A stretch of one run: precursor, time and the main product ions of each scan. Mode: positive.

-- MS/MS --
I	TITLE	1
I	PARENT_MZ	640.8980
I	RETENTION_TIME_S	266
# m/e, abundance
85.030, 3398
133.085, 3005
178.093, 2614
199.134, 7708
227.135, 2680
239.169, 3659
277.216, 2680
285.103, 2614
321.163, 2484
339.252, 3332
351.214, 2810
393.163, 2941
544.818, 5948
564.333, 3266
614.365, 2548
621.341, 2680
622.331, 2484
637.363, 3071
638.305, 2484
638.366, 2810
639.314, 10000
639.363, 6533

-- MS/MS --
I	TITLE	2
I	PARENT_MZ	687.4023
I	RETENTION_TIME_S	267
# m/e, abundance
101.062, 809
133.087, 1187
177.112, 1223
199.134, 845
207.187, 809
239.170, 971
240.173, 971
313.175, 828
351.155, 828
493.255, 989
588.330, 971
608.867, 1133
655.194, 845
656.354, 881
658.907, 917
684.336, 1079
684.386, 3813
684.905, 3542
685.329, 1600
685.382, 3760
685.875, 1169
687.403, 10000

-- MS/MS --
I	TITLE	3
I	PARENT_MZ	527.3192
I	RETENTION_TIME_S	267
# m/e, abundance
89.061, 479
109.099, 551
119.085, 479
125.097, 522
133.085, 624
157.070, 566
163.119, 609
165.092, 493
207.053, 551
248.781, 479
339.236, 522
346.204, 508
373.214, 711
427.228, 595
442.243, 595
456.369, 508
475.302, 711
516.228, 537
524.268, 638
525.282, 2991
525.326, 1234
527.323, 10000

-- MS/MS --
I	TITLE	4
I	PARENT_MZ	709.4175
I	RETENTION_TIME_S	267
# m/e, abundance
122.105, 1195
177.113, 1612
192.182, 973
199.131, 1639
227.129, 1056
251.078, 1083
301.146, 1389
321.248, 1722
323.097, 917
381.180, 945
481.254, 1612
510.711, 973
556.395, 1278
565.683, 945
608.341, 945
680.414, 1250
705.423, 1361
706.317, 1278
706.396, 4668
706.936, 2223
707.392, 3863
709.413, 10000

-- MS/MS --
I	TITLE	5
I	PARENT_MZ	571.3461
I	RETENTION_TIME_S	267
# m/e, abundance
89.061, 793
103.035, 462
125.058, 384
143.105, 384
174.123, 462
177.111, 488
187.132, 523
189.121, 540
215.129, 1020
227.125, 584
339.256, 671
471.254, 619
517.321, 392
535.339, 436
550.330, 392
551.312, 462
555.285, 384
555.352, 506
568.301, 1343
569.305, 2223
569.799, 1081
571.346, 10000

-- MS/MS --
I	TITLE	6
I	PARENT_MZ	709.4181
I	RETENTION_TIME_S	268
# m/e, abundance
89.059, 1722
107.051, 1126
115.071, 1060
121.076, 1093
182.139, 1259
207.143, 1225
225.107, 1225
235.091, 1060
277.224, 1159
330.111, 2086
339.252, 1458
343.146, 1292
373.208, 1324
454.185, 1225
462.228, 1192
517.280, 1225
588.337, 1324
640.889, 1126
706.407, 4436
706.921, 1093
707.408, 6128
709.413, 10000

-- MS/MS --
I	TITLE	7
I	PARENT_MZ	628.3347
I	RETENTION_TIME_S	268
# m/e, abundance
86.100, 1443
89.061, 1639
143.109, 1147
175.105, 1509
177.114, 1672
199.136, 2559
201.112, 5576
211.063, 1180
215.127, 3442
227.125, 1147
241.110, 1246
425.178, 1180
434.292, 1147
491.238, 1738
500.325, 1344
596.334, 1344
607.863, 1213
625.034, 1836
625.317, 5049
626.333, 3115
626.398, 2065
628.338, 10000

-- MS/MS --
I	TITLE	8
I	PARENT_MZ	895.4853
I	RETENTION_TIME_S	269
# m/e, abundance
125.059, 359
177.055, 394
211.102, 371
215.125, 417
231.122, 464
251.077, 406
279.152, 382
325.103, 452
437.251, 406
439.228, 568
449.204, 371
493.563, 394
583.296, 359
615.647, 382
631.401, 382
693.420, 371
707.383, 660
891.473, 846
892.447, 382
892.533, 753
893.480, 1356
895.487, 10000

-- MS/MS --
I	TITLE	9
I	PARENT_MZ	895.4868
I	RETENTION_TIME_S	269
# m/e, abundance
89.059, 283
123.081, 366
133.085, 325
137.058, 249
215.127, 476
219.102, 262
355.114, 290
371.156, 256
484.142, 249
493.222, 311
591.346, 283
708.357, 276
751.381, 262
862.496, 297
874.343, 283
891.459, 345
891.537, 815
892.470, 380
892.547, 276
893.474, 877
893.535, 539
895.486, 10000

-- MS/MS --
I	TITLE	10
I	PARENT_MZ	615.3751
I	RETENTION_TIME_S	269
# m/e, abundance
125.096, 1039
145.100, 757
166.113, 757
197.119, 880
201.116, 916
202.076, 845
215.130, 2059
227.131, 775
239.169, 845
241.147, 775
245.148, 775
253.137, 1478
373.250, 1003
397.187, 1057
459.237, 739
603.338, 792
609.361, 739
612.331, 1602
612.827, 916
613.328, 4719
613.821, 1620
615.369, 10000

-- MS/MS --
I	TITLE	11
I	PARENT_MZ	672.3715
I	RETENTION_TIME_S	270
# m/e, abundance
123.084, 1102
125.103, 1188
169.108, 1072
184.179, 1276
199.136, 1044
201.113, 1797
213.116, 1855
215.132, 1449
219.990, 1276
245.138, 1362
303.183, 1362
479.285, 1710
501.295, 1305
578.330, 1102
655.362, 1305
668.348, 1160
669.332, 3884
669.390, 1218
669.884, 2029
670.365, 3855
670.858, 1218
672.369, 10000

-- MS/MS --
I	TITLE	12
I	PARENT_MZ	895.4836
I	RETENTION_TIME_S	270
# m/e, abundance
103.035, 421
167.065, 314
177.052, 431
201.128, 359
215.128, 1022
235.097, 323
325.207, 314
331.194, 323
333.139, 341
405.147, 359
408.207, 323
424.280, 323
439.221, 448
534.298, 359
708.415, 350
796.918, 431
891.527, 1157
892.467, 448
893.342, 368
893.465, 879
893.547, 1049
895.490, 10000

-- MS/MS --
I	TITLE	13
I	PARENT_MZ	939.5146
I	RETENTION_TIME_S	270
# m/e, abundance
133.081, 268
169.982, 291
189.084, 236
215.124, 370
322.136, 244
331.099, 284
399.228, 346
435.244, 299
449.510, 236
476.249, 284
481.224, 236
634.355, 260
660.299, 244
913.100, 268
935.559, 740
936.488, 260
936.533, 536
937.276, 480
937.383, 244
937.503, 709
937.526, 717
939.512, 10000

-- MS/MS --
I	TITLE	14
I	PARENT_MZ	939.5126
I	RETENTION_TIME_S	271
# m/e, abundance
89.062, 415
197.025, 436
199.136, 727
260.157, 363
265.153, 353
311.093, 405
385.226, 384
505.330, 415
506.138, 374
529.345, 561
531.355, 384
759.932, 457
806.262, 353
882.551, 374
899.254, 384
935.495, 758
935.551, 820
935.612, 415
936.568, 509
936.635, 446
937.544, 737
939.511, 10000

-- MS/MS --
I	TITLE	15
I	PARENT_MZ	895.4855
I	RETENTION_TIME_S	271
# m/e, abundance
97.069, 407
178.057, 387
184.073, 611
209.159, 336
215.128, 570
229.141, 326
337.097, 377
338.049, 316
427.139, 346
483.313, 326
493.304, 479
542.234, 316
551.195, 326
589.233, 326
676.248, 336
875.521, 356
891.461, 468
892.437, 356
892.542, 438
893.463, 825
893.506, 723
895.488, 10000

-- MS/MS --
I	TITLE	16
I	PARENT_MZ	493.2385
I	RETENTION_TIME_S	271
# m/e, abundance
99.043, 1232
132.086, 939
133.081, 1261
215.128, 1056
225.112, 1290
235.169, 997
239.067, 997
249.119, 1554
250.118, 1173
255.116, 1907
270.183, 1320
273.190, 1085
305.260, 939
370.213, 997
393.243, 997
409.167, 1115
450.236, 909
455.192, 968
477.325, 1027
491.265, 2405
491.310, 2581
493.243, 10000

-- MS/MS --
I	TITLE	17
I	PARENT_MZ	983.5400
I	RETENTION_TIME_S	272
# m/e, abundance
90.064, 188
151.037, 209
215.131, 478
217.090, 193
295.127, 193
303.192, 215
368.243, 177
478.172, 209
489.046, 177
583.276, 193
638.222, 177
691.836, 193
737.436, 182
963.529, 199
979.467, 225
979.539, 456
979.585, 912
980.518, 392
980.596, 413
981.520, 274
981.592, 236
983.543, 10000

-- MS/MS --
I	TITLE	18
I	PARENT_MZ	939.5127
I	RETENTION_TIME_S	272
# m/e, abundance
156.074, 360
184.076, 321
215.124, 574
240.134, 321
277.219, 341
286.126, 331
319.104, 447
422.268, 311
438.204, 311
458.710, 292
525.178, 302
539.291, 292
542.238, 350
593.245, 292
675.366, 370
935.566, 847
936.480, 535
936.558, 778
937.306, 311
937.490, 418
937.578, 593
939.510, 10000

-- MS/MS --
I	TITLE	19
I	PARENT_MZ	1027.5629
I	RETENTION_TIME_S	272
# m/e, abundance
147.115, 164
171.106, 181
215.129, 735
237.129, 192
303.183, 221
317.032, 164
338.141, 187
347.207, 204
348.221, 187
383.173, 215
493.240, 175
494.703, 164
513.215, 198
519.319, 209
529.348, 260
603.529, 164
622.025, 271
987.517, 215
1023.584, 628
1024.462, 215
1025.599, 464
1027.564, 10000

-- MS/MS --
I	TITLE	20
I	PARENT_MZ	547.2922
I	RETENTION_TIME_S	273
# m/e, abundance
89.061, 461
95.051, 415
125.098, 581
145.086, 728
169.124, 617
177.101, 525
189.109, 682
215.125, 3494
216.135, 645
228.133, 525
253.186, 415
301.173, 433
303.178, 443
347.202, 479
393.213, 424
442.260, 443
512.320, 562
544.285, 2443
544.796, 1106
545.289, 3059
545.350, 1327
547.293, 10000

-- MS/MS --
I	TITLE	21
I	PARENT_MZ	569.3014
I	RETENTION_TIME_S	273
# m/e, abundance
89.060, 1188
97.066, 826
99.048, 1102
125.094, 1498
151.073, 861
169.124, 1583
185.118, 809
189.113, 861
199.137, 1102
215.129, 4717
227.127, 1309
245.138, 1205
321.187, 826
355.158, 826
415.221, 1205
549.313, 947
551.329, 1273
558.812, 861
566.300, 1997
566.363, 2495
567.314, 3940
569.304, 10000

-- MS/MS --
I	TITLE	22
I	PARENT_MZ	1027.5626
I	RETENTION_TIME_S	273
# m/e, abundance
131.049, 173
177.107, 318
215.131, 901
216.133, 260
324.056, 191
404.229, 197
431.169, 191
490.570, 179
524.246, 197
529.358, 179
622.040, 272
649.902, 202
669.390, 208
839.460, 451
860.455, 191
904.410, 179
1023.569, 335
1023.623, 399
1024.594, 277
1025.575, 462
1025.613, 330
1027.563, 10000

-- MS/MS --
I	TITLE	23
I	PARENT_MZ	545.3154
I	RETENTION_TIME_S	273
# m/e, abundance
121.093, 1560
125.098, 3440
133.088, 1639
137.058, 1720
138.084, 1960
157.111, 1560
157.126, 2120
197.117, 5400
215.127, 9878
217.126, 1560
259.154, 2959
291.199, 1840
300.179, 2159
303.175, 1560
371.198, 1600
405.221, 1520
442.754, 1600
511.301, 1560
522.258, 2520
527.290, 2881
527.795, 2080
543.305, 10000

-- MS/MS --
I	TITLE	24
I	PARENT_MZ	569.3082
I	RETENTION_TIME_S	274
# m/e, abundance
133.086, 1077
151.075, 379
177.111, 355
189.110, 826
197.126, 367
215.128, 1708
216.140, 373
219.100, 465
220.104, 398
309.154, 355
347.210, 539
378.220, 379
464.761, 392
475.277, 581
549.811, 422
551.315, 367
558.312, 557
566.297, 1487
566.363, 985
566.795, 930
567.316, 2466
569.305, 10000

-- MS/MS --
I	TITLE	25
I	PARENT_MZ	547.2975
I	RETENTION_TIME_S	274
# m/e, abundance
89.060, 1913
97.104, 1123
125.095, 1421
133.087, 1263
171.100, 2158
177.111, 1140
189.110, 1913
199.133, 1176
215.128, 8281
216.130, 1299
259.158, 1070
347.192, 1649
351.139, 842
518.813, 807
528.305, 842
544.283, 1632
544.329, 789
544.788, 1807
545.290, 3894
545.334, 2649
545.791, 1140
547.295, 10000

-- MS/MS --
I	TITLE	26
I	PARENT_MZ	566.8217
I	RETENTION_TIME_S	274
# m/e, abundance
89.061, 1769
125.095, 2009
133.082, 2271
165.095, 1113
169.124, 1223
171.104, 1070
189.114, 1943
191.108, 1528
199.135, 1528
215.129, 10000
329.193, 1157
393.205, 1135
420.739, 1157
493.251, 1201
537.340, 1113
549.302, 2991
549.815, 1223
563.372, 5415
564.331, 1616
564.381, 3667
565.313, 3450
566.825, 1791

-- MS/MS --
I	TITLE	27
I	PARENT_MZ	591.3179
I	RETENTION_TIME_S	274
# m/e, abundance
125.095, 999
133.084, 485
134.086, 438
155.088, 447
177.113, 466
189.112, 438
215.127, 4214
216.129, 504
217.128, 609
250.154, 438
259.149, 542
277.217, 628
303.212, 561
442.244, 485
496.284, 561
518.294, 514
573.368, 647
588.318, 1931
588.825, 752
589.331, 1875
589.375, 552
591.317, 10000

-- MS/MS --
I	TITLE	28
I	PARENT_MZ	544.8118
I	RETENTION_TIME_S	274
# m/e, abundance
89.058, 2117
104.101, 1164
127.109, 1190
133.084, 3386
145.098, 1455
155.101, 1190
189.113, 3359
193.117, 1164
202.159, 1190
215.127, 10000
216.141, 1296
227.160, 1243
232.121, 1270
259.158, 1482
303.187, 1587
471.349, 1164
493.265, 1164
500.743, 1217
524.302, 1403
527.301, 1772
542.320, 1825
543.303, 3386

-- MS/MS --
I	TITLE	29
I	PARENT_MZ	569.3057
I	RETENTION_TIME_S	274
# m/e, abundance
92.129, 504
97.102, 558
121.077, 648
133.084, 702
145.080, 486
171.102, 567
177.112, 585
189.112, 630
197.117, 711
199.132, 567
215.129, 5527
216.129, 1035
233.138, 576
303.176, 819
475.282, 540
559.303, 495
566.292, 1404
566.353, 1350
566.790, 567
567.303, 1531
567.357, 693
569.304, 10000

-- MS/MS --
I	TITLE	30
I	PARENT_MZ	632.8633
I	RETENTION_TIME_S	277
# m/e, abundance
89.060, 612
123.011, 701
133.087, 1646
177.114, 778
189.112, 1161
197.116, 688
215.128, 10000
216.132, 740
250.150, 612
271.158, 612
300.187, 804
303.186, 931
530.298, 701
581.846, 688
615.381, 727
615.843, 931
629.361, 2437
629.847, 956
630.321, 944
631.314, 1008
631.359, 1901
632.859, 2690

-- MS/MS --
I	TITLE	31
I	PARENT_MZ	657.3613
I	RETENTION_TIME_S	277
# m/e, abundance
83.088, 507
101.057, 421
133.089, 834
171.100, 782
215.128, 4067
216.130, 499
233.067, 507
247.138, 525
303.183, 516
391.232, 430
537.287, 499
625.335, 464
637.346, 533
646.353, 482
653.861, 610
654.342, 1642
654.866, 938
655.203, 490
655.338, 1505
655.371, 1633
655.848, 662
657.356, 10000

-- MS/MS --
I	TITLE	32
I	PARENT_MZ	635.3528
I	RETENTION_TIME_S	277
# m/e, abundance
125.099, 828
133.086, 879
171.138, 1362
189.120, 1069
190.116, 845
197.106, 1034
215.127, 10000
216.134, 1431
259.156, 1052
269.142, 1034
347.207, 1604
369.214, 845
415.228, 965
419.244, 983
562.820, 845
615.260, 793
615.843, 1241
616.343, 1087
632.337, 2103
632.853, 4706
633.358, 3379
633.833, 914

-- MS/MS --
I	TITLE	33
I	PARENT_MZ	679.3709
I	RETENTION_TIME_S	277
# m/e, abundance
83.050, 528
89.058, 555
97.102, 766
101.060, 1241
121.074, 714
126.100, 648
133.084, 885
171.100, 1017
189.111, 726
197.119, 938
199.133, 779
215.128, 6382
259.151, 793
347.211, 555
574.829, 714
659.371, 1268
660.365, 1255
676.381, 2061
676.886, 1810
677.380, 2260
677.395, 2365
679.372, 10000

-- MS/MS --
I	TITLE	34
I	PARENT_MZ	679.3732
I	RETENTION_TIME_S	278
# m/e, abundance
133.087, 756
134.095, 441
135.079, 462
199.129, 704
213.119, 557
215.128, 6533
233.069, 441
259.149, 546
269.138, 525
337.244, 473
423.737, 567
471.738, 609
559.290, 557
659.382, 704
660.854, 452
666.385, 525
668.376, 567
676.351, 2059
676.885, 2468
677.391, 2217
677.863, 536
679.370, 10000

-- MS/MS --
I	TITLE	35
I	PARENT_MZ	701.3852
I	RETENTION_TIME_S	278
# m/e, abundance
90.066, 940
133.083, 1768
171.137, 940
189.111, 1091
199.132, 846
209.076, 902
215.127, 6694
216.129, 1880
257.140, 1053
259.159, 865
379.201, 790
543.306, 809
643.391, 996
681.405, 1429
681.887, 1260
690.399, 922
697.874, 959
698.376, 2351
698.906, 4475
699.308, 809
699.370, 2651
701.385, 10000

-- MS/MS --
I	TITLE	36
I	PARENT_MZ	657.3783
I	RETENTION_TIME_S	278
# m/e, abundance
89.056, 1423
133.084, 1315
143.105, 949
157.088, 1077
197.118, 1077
199.131, 1004
209.124, 1004
215.127, 10000
241.149, 1150
338.115, 913
349.161, 876
391.239, 1205
552.314, 822
601.384, 876
619.370, 968
643.398, 949
646.342, 1095
654.353, 3963
654.875, 2537
655.249, 2045
655.365, 3067
655.864, 1515

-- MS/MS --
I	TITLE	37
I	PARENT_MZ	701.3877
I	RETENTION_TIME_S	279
# m/e, abundance
89.061, 698
133.085, 620
145.084, 543
166.098, 543
184.071, 737
189.111, 543
215.125, 3477
216.131, 594
245.074, 543
251.134, 710
259.159, 1202
321.229, 581
327.184, 620
339.246, 569
556.326, 555
657.334, 672
695.386, 762
698.376, 943
698.434, 723
698.909, 2286
699.397, 1783
701.385, 10000

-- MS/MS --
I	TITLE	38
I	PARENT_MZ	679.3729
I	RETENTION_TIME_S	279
# m/e, abundance
89.062, 1421
171.105, 1309
175.089, 822
177.113, 934
189.113, 1010
215.126, 9478
216.134, 1869
243.184, 841
277.103, 822
347.215, 878
371.141, 1103
479.221, 1140
535.305, 841
574.860, 934
596.262, 916
653.404, 1028
659.414, 822
659.880, 1084
676.369, 2954
676.895, 2037
677.390, 3271
679.370, 10000

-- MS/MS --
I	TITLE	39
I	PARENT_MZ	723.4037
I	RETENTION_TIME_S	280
# m/e, abundance
89.059, 3349
133.085, 2000
171.132, 2513
184.076, 3862
197.120, 2140
215.128, 10000
271.155, 3397
309.189, 2326
347.206, 2466
398.230, 2093
418.252, 2466
508.284, 2140
539.289, 2234
545.263, 2000
606.846, 2651
629.861, 2000
703.403, 2651
719.415, 3443
720.407, 4698
720.919, 8189
721.415, 7397
721.896, 4560

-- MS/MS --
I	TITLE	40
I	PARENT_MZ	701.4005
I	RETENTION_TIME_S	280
# m/e, abundance
89.060, 2303
125.096, 2949
143.106, 2350
171.135, 1842
177.109, 2718
199.132, 1888
215.126, 10000
235.092, 2073
287.084, 2026
289.167, 1796
351.210, 1981
407.176, 1796
513.286, 2026
650.340, 2441
667.376, 2396
697.900, 1842
698.370, 6634
698.429, 3548
698.889, 4514
699.314, 3133
699.372, 9349
699.890, 2856

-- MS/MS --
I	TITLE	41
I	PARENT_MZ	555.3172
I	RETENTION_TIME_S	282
# m/e, abundance
149.141, 934
167.116, 789
199.126, 996
201.149, 955
215.128, 1702
245.106, 747
245.137, 1183
269.131, 809
277.215, 768
295.234, 1058
355.210, 913
359.265, 872
395.214, 789
399.208, 747
441.202, 789
546.796, 975
547.329, 872
552.251, 809
552.314, 830
553.300, 2883
553.346, 2615
555.309, 10000

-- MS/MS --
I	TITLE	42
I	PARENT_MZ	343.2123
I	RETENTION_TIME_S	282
# m/e, abundance
82.036, 487
85.028, 487
107.086, 832
130.067, 507
133.086, 446
137.143, 426
172.072, 426
179.106, 487
184.073, 649
257.180, 487
271.163, 487
277.089, 446
289.115, 751
291.196, 649
299.107, 446
303.851, 832
306.168, 487
307.158, 446
324.231, 487
329.154, 467
329.221, 710
343.209, 10000

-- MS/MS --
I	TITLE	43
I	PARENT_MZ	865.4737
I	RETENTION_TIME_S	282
# m/e, abundance
153.097, 1208
184.074, 1538
215.130, 1208
217.124, 879
303.187, 906
331.167, 934
396.271, 961
503.272, 1208
504.279, 1016
535.201, 1099
553.327, 906
596.575, 989
687.437, 961
704.386, 934
847.499, 906
861.454, 1318
861.549, 1181
861.870, 1071
862.512, 1071
863.477, 1868
863.547, 2115
865.483, 10000

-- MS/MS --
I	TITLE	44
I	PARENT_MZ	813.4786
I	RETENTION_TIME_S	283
# m/e, abundance
89.058, 604
133.089, 830
215.120, 623
253.148, 736
306.181, 660
321.238, 604
361.215, 717
367.223, 566
447.203, 604
453.184, 566
479.224, 566
517.110, 755
529.946, 604
634.743, 830
680.310, 585
695.055, 604
743.384, 585
763.341, 623
810.455, 1472
811.446, 3435
811.921, 585
813.478, 10000

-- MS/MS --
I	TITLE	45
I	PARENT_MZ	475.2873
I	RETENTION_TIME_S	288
# m/e, abundance
163.103, 340
171.138, 470
200.071, 350
202.082, 340
215.124, 500
256.128, 450
312.161, 510
319.239, 360
343.207, 440
379.279, 530
392.896, 450
418.195, 400
439.272, 380
441.255, 460
455.319, 760
455.705, 340
460.279, 370
472.257, 480
472.329, 390
473.278, 670
473.321, 1520
475.289, 10000

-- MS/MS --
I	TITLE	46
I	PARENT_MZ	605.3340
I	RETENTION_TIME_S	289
# m/e, abundance
89.064, 1644
109.103, 1283
165.095, 1547
167.102, 2007
171.093, 1316
171.139, 1941
199.132, 5459
215.128, 3882
227.128, 1481
243.152, 1776
305.136, 1283
322.236, 1316
323.262, 1547
567.325, 1316
585.344, 1514
585.842, 2335
602.319, 3093
602.412, 2368
603.324, 4441
603.357, 5952
603.826, 1710
605.337, 10000

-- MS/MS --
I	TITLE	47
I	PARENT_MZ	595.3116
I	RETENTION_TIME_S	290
# m/e, abundance
81.067, 807
121.105, 1201
123.082, 925
133.084, 2382
157.094, 906
169.123, 945
171.100, 748
171.139, 2106
175.102, 1240
177.111, 787
199.129, 1713
201.112, 787
209.079, 1043
215.128, 2520
245.140, 1456
315.181, 906
351.227, 1063
407.216, 827
592.324, 2284
592.832, 964
593.330, 6929
595.311, 10000

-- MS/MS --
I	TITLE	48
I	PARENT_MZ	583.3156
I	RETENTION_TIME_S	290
# m/e, abundance
89.063, 393
109.100, 315
125.078, 315
133.085, 498
169.123, 376
171.104, 428
171.139, 516
189.111, 350
199.131, 1722
215.128, 516
227.130, 332
253.145, 367
283.174, 332
395.198, 690
409.219, 376
410.229, 341
523.302, 332
561.299, 393
580.318, 1180
581.327, 1949
581.394, 411
583.310, 10000

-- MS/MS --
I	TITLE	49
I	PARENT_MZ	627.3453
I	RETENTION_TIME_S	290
# m/e, abundance
133.086, 916
155.069, 760
171.109, 760
171.147, 704
172.145, 662
185.131, 662
189.112, 986
199.133, 1775
215.128, 2423
225.929, 606
316.282, 1057
357.204, 859
530.572, 606
607.343, 634
624.040, 5254
624.343, 1816
624.832, 1536
624.864, 1577
625.035, 2085
625.317, 2437
625.388, 1028
627.346, 10000

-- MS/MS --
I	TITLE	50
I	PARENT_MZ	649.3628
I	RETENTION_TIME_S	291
# m/e, abundance
110.100, 1194
177.062, 1791
184.073, 1553
199.132, 4895
212.142, 1224
215.125, 4089
249.156, 1462
251.124, 1582
275.204, 1134
415.232, 1105
465.313, 1284
477.211, 1075
611.440, 1433
645.341, 1284
645.424, 1134
645.838, 2448
646.376, 3374
646.418, 3762
646.864, 1761
647.375, 5581
647.852, 2000
649.357, 10000

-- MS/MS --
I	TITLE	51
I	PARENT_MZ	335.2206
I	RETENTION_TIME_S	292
# m/e, abundance
81.071, 924
89.059, 3696
95.019, 762
97.100, 831
123.115, 1039
136.053, 993
138.048, 808
151.101, 947
191.137, 808
198.094, 901
201.164, 4595
232.117, 808
247.171, 2147
248.183, 1293
263.080, 970
288.158, 831
305.149, 808
317.203, 1132
323.019, 878
333.141, 1339
333.202, 1917
335.220, 10000

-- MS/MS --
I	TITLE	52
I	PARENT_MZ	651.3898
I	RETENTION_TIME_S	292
# m/e, abundance
89.059, 1675
165.091, 1140
167.106, 1163
184.075, 1256
199.133, 1256
200.135, 1163
215.128, 1140
293.169, 1163
323.259, 1209
329.162, 1047
335.223, 1209
340.199, 1047
371.140, 1232
393.216, 1163
507.268, 1349
517.308, 1232
647.862, 1024
648.366, 4187
648.823, 1209
649.356, 10000
649.858, 5234
651.386, 6187

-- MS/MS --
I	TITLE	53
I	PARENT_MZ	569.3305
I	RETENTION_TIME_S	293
# m/e, abundance
89.061, 869
133.092, 658
159.112, 548
163.032, 312
212.101, 532
213.114, 321
215.122, 498
227.130, 346
251.082, 346
269.146, 506
381.226, 456
409.214, 473
425.973, 354
552.255, 397
557.277, 363
562.819, 354
566.327, 717
566.388, 430
566.463, 447
567.340, 1182
567.828, 397
569.328, 10000

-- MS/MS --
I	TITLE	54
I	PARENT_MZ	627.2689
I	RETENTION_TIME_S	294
# m/e, abundance
97.064, 1561
109.101, 1300
171.105, 1473
199.141, 1648
227.126, 2891
228.915, 1445
245.075, 1272
247.939, 1473
263.081, 2456
287.944, 1532
321.210, 1272
354.953, 1329
413.216, 1416
439.171, 1619
453.174, 1792
457.173, 2399
458.007, 1503
624.027, 9912
624.355, 2081
625.040, 2659
625.345, 4971
627.261, 10000

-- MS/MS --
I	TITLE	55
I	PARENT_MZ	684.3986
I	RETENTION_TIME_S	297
# m/e, abundance
125.094, 1278
155.038, 1310
181.121, 1661
199.131, 2045
215.132, 3003
239.162, 2524
394.217, 1373
471.131, 1406
517.812, 1533
583.813, 1406
634.325, 1310
655.017, 1373
671.384, 1565
678.352, 1310
681.343, 8784
681.407, 4536
681.462, 2460
681.867, 1917
681.909, 2236
682.370, 2651
682.416, 2715
684.394, 10000

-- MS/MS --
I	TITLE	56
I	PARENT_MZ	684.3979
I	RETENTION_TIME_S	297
# m/e, abundance
133.084, 1744
143.104, 1017
189.104, 1047
193.119, 1454
215.128, 3518
273.179, 1250
323.257, 1105
367.212, 1133
406.108, 1047
437.776, 1105
480.281, 1047
493.241, 1221
602.328, 1309
605.346, 1309
647.382, 1599
673.394, 1105
680.458, 1890
681.352, 7529
681.867, 1454
682.357, 3430
682.865, 1047
684.393, 10000

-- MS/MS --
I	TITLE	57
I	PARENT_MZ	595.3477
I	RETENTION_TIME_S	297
# m/e, abundance
89.059, 1763
123.082, 2500
125.096, 1639
149.102, 1598
199.131, 1885
215.123, 1516
239.167, 2500
323.258, 1476
331.150, 1516
340.184, 2131
351.209, 1968
409.220, 3320
428.228, 1598
446.702, 1639
512.303, 1598
569.354, 2255
575.335, 2418
592.325, 3074
592.366, 1476
592.411, 6230
593.331, 5698
595.340, 10000

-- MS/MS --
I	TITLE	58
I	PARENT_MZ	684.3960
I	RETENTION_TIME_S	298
# m/e, abundance
199.132, 1644
216.131, 1281
227.127, 898
239.172, 1549
245.137, 822
316.202, 746
432.774, 994
493.245, 1377
527.290, 822
538.318, 784
573.047, 861
585.338, 1052
622.346, 822
622.823, 880
655.886, 1147
664.384, 803
681.346, 3308
681.411, 918
681.893, 1033
682.346, 2448
682.876, 1759
684.393, 10000

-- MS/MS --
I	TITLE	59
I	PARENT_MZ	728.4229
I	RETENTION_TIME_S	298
# m/e, abundance
184.074, 1071
185.119, 1241
199.137, 3406
215.132, 1898
223.131, 1119
227.123, 1947
307.193, 1241
323.254, 1338
386.194, 1071
515.299, 1241
583.642, 997
629.374, 1313
630.362, 1654
647.368, 1071
695.478, 1046
708.455, 1192
712.446, 1241
725.347, 1678
725.414, 3381
725.936, 2068
726.410, 4136
728.417, 10000

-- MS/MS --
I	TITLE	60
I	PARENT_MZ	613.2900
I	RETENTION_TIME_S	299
# m/e, abundance
133.087, 1842
177.126, 1776
199.138, 1677
215.131, 3420
227.057, 3521
227.128, 2698
229.163, 1809
235.092, 1514
235.138, 1776
245.070, 1578
263.081, 2073
267.091, 1514
271.145, 2269
425.185, 4080
426.190, 1908
453.186, 2007
610.319, 3848
610.372, 1908
610.676, 1710
611.306, 9570
611.346, 7070
613.284, 10000

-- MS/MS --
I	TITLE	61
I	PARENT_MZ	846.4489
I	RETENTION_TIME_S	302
# m/e, abundance
119.086, 1631
153.082, 571
199.131, 891
245.139, 521
251.042, 521
349.160, 571
365.201, 588
403.171, 571
415.211, 3328
416.212, 1059
431.251, 823
433.267, 924
437.194, 10000
438.205, 555
456.149, 555
540.228, 656
540.303, 756
707.373, 588
802.481, 555
842.439, 874
844.457, 857
844.514, 975

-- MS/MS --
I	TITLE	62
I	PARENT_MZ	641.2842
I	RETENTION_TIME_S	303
# m/e, abundance
83.085, 649
153.023, 797
189.108, 826
227.058, 1520
227.128, 2463
237.145, 885
245.068, 752
263.079, 1387
277.211, 663
323.259, 870
381.162, 693
415.161, 870
453.180, 2537
454.185, 1460
455.229, 634
471.196, 1151
627.362, 914
638.355, 914
638.846, 693
639.306, 1017
639.349, 2360
641.283, 10000

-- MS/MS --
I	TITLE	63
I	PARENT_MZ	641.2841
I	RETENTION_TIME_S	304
# m/e, abundance
125.094, 999
133.104, 806
171.103, 1033
209.045, 1173
227.057, 1243
227.129, 3433
245.071, 1349
263.085, 1033
301.091, 1086
324.260, 1401
335.218, 806
453.181, 5762
455.184, 840
469.228, 981
471.151, 963
471.191, 1681
621.353, 840
638.373, 2155
638.843, 1208
639.321, 823
639.404, 1383
641.285, 10000
